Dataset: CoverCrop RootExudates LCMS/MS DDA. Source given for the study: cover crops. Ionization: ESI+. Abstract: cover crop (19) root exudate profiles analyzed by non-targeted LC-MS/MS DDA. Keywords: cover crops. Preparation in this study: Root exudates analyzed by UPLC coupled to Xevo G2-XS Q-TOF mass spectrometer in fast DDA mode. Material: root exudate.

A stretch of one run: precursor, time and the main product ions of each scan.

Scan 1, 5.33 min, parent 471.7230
70.0681 87%; 114.0891 48%; 131.1274 45%; 162.0983 60%; 225.0911 79%; 289.1226 46%; 321.2285 70%; 344.0777 68%; 345.0952 100%; 347.2387 67%; 374.2040 67%; 374.8519 54%; 396.7296 59%; 400.3215 48%; 408.7833 46%; 411.1622 70%; 415.8310 44%; 449.1328 44%; 450.6634 49%; 454.2183 64%; 454.2707 74%; 457.0290 44%

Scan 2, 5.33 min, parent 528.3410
100.1093 17%; 114.0949 41%; 125.0218 24%; 126.0943 24%; 139.1175 21%; 151.0499 24%; 210.1493 100%; 226.0855 25%; 227.1751 24%; 228.1618 48%; 269.0796 17%; 269.2186 22%; 284.1967 19%; 301.2308 38%; 326.0129 21%; 393.2736 78%; 412.3014 18%; 479.1833 20%; 484.3296 22%; 510.3579 57%; 512.2360 28%; 528.3358 54%

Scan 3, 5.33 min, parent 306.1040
114.0953 5%; 121.0308 11%; 149.0242 100%; 150.0277 11%; 178.1429 2%; 207.1664 2%; 243.1378 5%

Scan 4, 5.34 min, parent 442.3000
100.1139 26%; 114.0920 100%; 123.1216 6%; 128.1019 10%; 128.1095 8%; 184.1697 55%; 185.1800 6%; 201.1956 13%; 210.1549 32%; 215.0941 6%; 227.1772 13%; 228.1610 35%; 229.0701 99%; 256.1940 6%; 269.1041 5%; 293.2205 10%; 297.2531 22%; 311.2367 28%; 341.2519 15%; 352.2469 6%; 370.2655 7%; 424.3138 6%

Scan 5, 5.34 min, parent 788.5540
383.7957 1%; 426.2044 1%; 676.4613 1%; 706.8311 1%; 726.7117 1%; 745.2953 1%; 788.5613 100%

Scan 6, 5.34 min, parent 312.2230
91.0535 6%; 95.0895 8%; 107.0494 7%; 114.0914 15%; 123.0804 5%; 127.1196 6%; 129.0754 5%; 133.1013 6%; 151.0387 10%; 152.0358 5%; 163.0595 6%; 165.0229 17%; 166.1626 7%; 194.1555 100%; 195.1569 6%; 196.1294 6%; 212.1639 29%; 212.1734 15%; 231.1503 5%; 248.1137 5%; 280.0395 7%; 298.0553 6%

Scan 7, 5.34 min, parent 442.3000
100.1138 22%; 112.1132 10%; 114.0887 52%; 114.0954 59%; 128.1049 10%; 128.1100 6%; 135.0837 8%; 184.1717 50%; 201.1987 14%; 208.0805 7%; 210.1483 42%; 215.0896 11%; 226.1989 10%; 227.1794 8%; 228.1597 33%; 228.1848 8%; 229.0682 100%; 269.0996 12%; 293.2248 9%; 311.2354 24%; 352.2435 10%; 370.2640 17%

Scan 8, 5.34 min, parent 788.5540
297.2220 1%; 377.1789 1%; 510.2560 1%; 513.1768 1%; 538.6246 1%; 538.7587 1%; 610.1661 1%; 651.4296 1%; 654.5553 1%; 679.7578 1%; 727.2021 1%; 779.7890 1%; 786.3600 1%; 788.5600 100%

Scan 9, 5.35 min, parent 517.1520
457.1497 48%; 487.1623 77%; 487.1798 100%; 487.2368 39%

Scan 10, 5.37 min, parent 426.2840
100.1116 26%; 101.1151 9%; 112.1112 21%; 114.0918 100%; 133.0850 10%; 138.1269 13%; 148.1204 16%; 168.0753 14%; 179.1476 13%; 182.1527 14%; 196.1739 25%; 209.1678 15%; 210.1451 12%; 210.1551 12%; 213.1973 24%; 228.1619 20%; 249.8673 15%; 266.2253 11%; 268.7142 13%; 276.7233 13%; 322.2488 13%; 326.2890 10%

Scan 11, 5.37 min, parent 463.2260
107.0552 43%; 112.1125 56%; 114.0977 52%; 166.1312 37%; 182.1552 33%; 189.1081 42%; 207.0733 43%; 210.1484 51%; 227.1775 45%; 244.2100 44%; 256.2060 54%; 265.0588 35%; 266.2155 39%; 283.0906 53%; 303.1240 32%; 318.1400 40%; 359.7729 32%; 387.2990 45%; 401.2980 49%; 405.2461 100%; 418.7785 36%; 427.2750 50%

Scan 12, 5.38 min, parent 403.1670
137.1134 28%; 215.0930 100%; 229.1053 42%; 243.0819 31%; 259.1149 44%; 261.1581 28%; 273.1152 28%; 287.1161 48%; 287.1606 45%; 289.1460 44%; 301.1198 36%; 303.1458 42%; 304.1960 39%; 317.1527 32%; 317.1683 29%; 321.1834 63%; 331.1810 28%; 331.2127 43%; 341.1310 44%; 343.1693 34%; 345.1519 83%; 386.2741 44%
